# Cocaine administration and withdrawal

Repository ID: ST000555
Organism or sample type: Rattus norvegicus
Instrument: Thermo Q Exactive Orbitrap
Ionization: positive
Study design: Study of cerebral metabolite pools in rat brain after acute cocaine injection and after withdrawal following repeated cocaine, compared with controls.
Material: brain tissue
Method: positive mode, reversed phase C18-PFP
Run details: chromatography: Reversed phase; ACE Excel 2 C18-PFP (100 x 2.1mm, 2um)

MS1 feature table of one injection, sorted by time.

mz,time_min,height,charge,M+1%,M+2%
798.8,2.84,7.1e4,-,-,-
775.2,2.84,4.2e4,-,-,-
551.1,2.84,4.1e4,-,-,-
564.1,2.84,4.0e4,-,-,-
700.2,2.84,3.9e4,-,-,-
827.7,2.84,3.5e4,-,-,-
911.3,2.84,3.2e4,-,-,-
399.2,2.85,1.1e5,1,23,-
774.8,2.85,6.7e4,-,-,-
806.1,2.85,6.0e4,-,-,-
650.9,2.85,5.5e4,-,-,-
770.1,2.85,5.4e4,-,-,-
276.1,2.85,5.2e4,-,-,-
568.7,2.85,4.2e4,-,-,-
860.8,2.85,1.1e5,-,-,-
637.6,2.85,8.1e4,-,-,-
797.0,2.85,6.2e4,-,-,-
622.2,2.85,6.1e4,-,-,-
476.0,2.85,5.6e4,-,-,-
761.0,2.85,4.3e4,-,-,-
957.2,2.85,3.5e4,-,-,-
944.7,2.85,3.4e4,-,-,-
629.1,2.85,3.3e4,-,-,-
587.4,2.85,3.2e4,-,-,-
508.2,2.86,9.4e4,-,-,-
846.3,2.86,9.0e4,-,-,-
594.2,2.86,7.1e4,-,-,-
595.4,2.86,6.0e4,-,-,-
630.9,2.86,5.9e4,-,-,-
538.4,2.86,5.9e4,-,-,-
814.0,2.86,4.4e4,-,-,-
461.6,2.86,4.2e4,-,-,-
868.3,2.86,3.8e4,-,-,-
871.5,2.86,3.3e4,-,-,-
717.4,2.87,1.1e5,-,-,-
845.9,2.87,9.3e4,1,79,-
890.0,2.87,8.1e4,1,76,-
822.2,2.87,7.9e4,-,-,-
797.3,2.87,7.1e4,-,-,-
721.6,2.87,6.2e4,-,-,-
